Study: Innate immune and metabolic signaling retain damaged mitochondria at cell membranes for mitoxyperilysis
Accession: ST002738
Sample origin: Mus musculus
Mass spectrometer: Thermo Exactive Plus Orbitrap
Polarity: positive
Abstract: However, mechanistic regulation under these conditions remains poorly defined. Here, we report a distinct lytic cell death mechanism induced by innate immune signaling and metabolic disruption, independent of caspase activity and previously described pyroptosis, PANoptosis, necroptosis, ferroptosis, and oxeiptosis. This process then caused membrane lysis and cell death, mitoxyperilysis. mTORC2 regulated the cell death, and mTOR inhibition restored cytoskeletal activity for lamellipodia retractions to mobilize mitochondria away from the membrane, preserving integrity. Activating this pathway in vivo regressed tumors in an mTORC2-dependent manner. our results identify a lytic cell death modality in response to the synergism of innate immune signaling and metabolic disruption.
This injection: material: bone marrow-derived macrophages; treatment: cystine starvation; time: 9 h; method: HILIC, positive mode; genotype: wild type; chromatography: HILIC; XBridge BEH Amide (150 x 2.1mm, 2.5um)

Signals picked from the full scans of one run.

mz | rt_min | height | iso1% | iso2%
525.8948 | 34.36 | 3.0e5 | - | -
529.8895 | 34.40 | 3.2e6 | 28 | -
175.9851 | 34.40 | 2.6e6 | 3 | 40
547.9004 | 34.40 | 2.5e6 | 27 | -
527.8945 | 34.40 | 6.1e5 | - | -
565.9100 | 34.40 | 5.9e5 | - | -
210.9928 | 34.40 | 5.6e5 | - | -
545.9054 | 34.40 | 4.1e5 | - | -
589.9101 | 34.40 | 4.0e5 | - | -
229.0032 | 34.40 | 3.9e5 | - | -
546.9166 | 34.40 | 3.7e5 | - | -
193.9956 | 34.40 | 3.5e5 | - | -
543.9057 | 34.40 | 3.2e5 | 31 | -
116.9718 | 34.40 | 3.1e5 | - | -
563.9419 | 34.40 | 2.8e5 | - | -
99.5121 | 34.40 | 2.6e5 | - | -
570.9156 | 34.40 | 2.5e5 | - | -
139.1229 | 34.40 | 2.5e5 | - | -
187.9769 | 34.40 | 2.2e5 | - | -
142.1226 | 34.40 | 2.1e5 | - | -
133.9746 | 34.44 | 8.9e5 | - | -
199.0010 | 34.44 | 6.3e5 | - | -
135.9701 | 34.44 | 3.6e5 | - | -
200.9964 | 34.44 | 2.7e5 | - | -
176.9965 | 34.44 | 2.3e5 | - | -
132.9582 | 35.21 | 9.6e5 | - | -
153.9788 | 35.21 | 7.1e5 | - | -
197.0006 | 35.21 | 5.7e5 | - | -
232.9977 | 35.21 | 5.6e5 | - | -
191.9952 | 35.21 | 3.2e5 | - | -
190.9874 | 35.21 | 2.8e5 | - | -
111.9843 | 35.21 | 2.6e5 | - | -
171.9893 | 35.21 | 2.3e5 | - | -
74.0600 | 35.49 | 1.9e6 | - | -
255.1737 | 35.49 | 3.6e5 | - | -
132.9582 | 35.61 | 1.1e6 | - | -
153.9788 | 35.61 | 6.6e5 | - | -
232.9977 | 35.61 | 5.7e5 | - | -
191.9714 | 35.61 | 3.3e5 | - | -
111.9843 | 35.61 | 3.1e5 | - | -
190.9873 | 35.61 | 3.0e5 | - | -
585.9156 | 35.61 | 2.2e5 | - | -
525.8949 | 35.65 | 6.0e5 | - | -
132.9582 | 36.06 | 1.0e6 | - | -
232.9977 | 36.06 | 5.1e5 | - | -
191.9714 | 36.06 | 3.4e5 | - | -
197.0006 | 36.51 | 4.6e5 | - | -
61.0483 | 36.59 | 1.3e6 | - | -
227.1790 | 36.59 | 2.6e5 | - | -
312.2888 | 36.63 | 6.9e5 | - | -
169.0857 | 36.67 | 3.3e5 | - | -
139.1117 | 36.67 | 2.8e5 | - | -
157.0858 | 36.83 | 2.5e5 | - | -
265.2520 | 37.97 | 3.6e5 | - | -
288.2889 | 38.09 | 1.7e6 | - | -
132.9582 | 38.17 | 8.3e5 | - | -
153.9788 | 38.21 | 5.4e5 | - | -
232.9977 | 38.21 | 5.2e5 | - | -
197.0006 | 38.21 | 4.8e5 | - | -
289.2922 | 38.21 | 2.7e5 | - | -
286.2733 | 38.25 | 6.1e5 | - | -
190.9874 | 38.46 | 3.9e5 | - | -
197.0007 | 38.50 | 9.0e5 | - | -
232.9977 | 38.50 | 7.4e5 | - | -
191.9952 | 38.50 | 4.9e5 | - | -
191.9714 | 38.50 | 3.7e5 | - | -
113.9636 | 38.50 | 2.2e5 | - | -
297.2780 | 38.54 | 3.2e6 | - | -
295.2623 | 38.54 | 3.0e5 | 27 | -
529.8897 | 38.58 | 2.8e6 | 28 | 5
547.9005 | 38.58 | 2.0e6 | 29 | 5
565.9101 | 38.58 | 4.7e5 | 34 | -
589.9103 | 38.58 | 2.2e5 | - | -
176.9965 | 38.58 | 2.1e5 | - | -
543.9059 | 38.62 | 1.2e6 | 36 | 32
132.9582 | 38.62 | 1.1e6 | - | -
525.8949 | 38.62 | 9.9e5 | 35 | 52
153.9789 | 38.62 | 8.9e5 | - | -
154.9773 | 38.62 | 7.2e5 | - | -
175.0011 | 38.62 | 6.2e5 | - | -
561.9155 | 38.62 | 5.2e5 | 31 | -
131.9742 | 38.62 | 4.5e5 | - | -
114.9475 | 38.62 | 3.8e5 | - | -
171.9894 | 38.62 | 3.4e5 | - | -
111.9843 | 38.62 | 3.3e5 | - | -
172.9878 | 38.62 | 3.3e5 | - | -
214.9873 | 38.62 | 3.2e5 | - | -
160.0055 | 38.62 | 2.9e5 | - | -
156.9747 | 38.62 | 2.9e5 | - | -
167.1064 | 38.62 | 2.5e5 | - | -
241.1946 | 38.82 | 2.4e5 | - | -
132.9582 | 39.06 | 1.1e6 | - | -
153.9789 | 39.06 | 8.3e5 | - | -
232.9977 | 39.06 | 6.4e5 | - | -
197.0006 | 39.06 | 5.4e5 | - | -
131.9742 | 39.06 | 4.4e5 | - | -
114.9475 | 39.06 | 3.6e5 | - | -
191.9952 | 39.06 | 3.2e5 | - | -
190.9873 | 39.06 | 3.1e5 | - | -
111.9843 | 39.06 | 3.1e5 | - | -
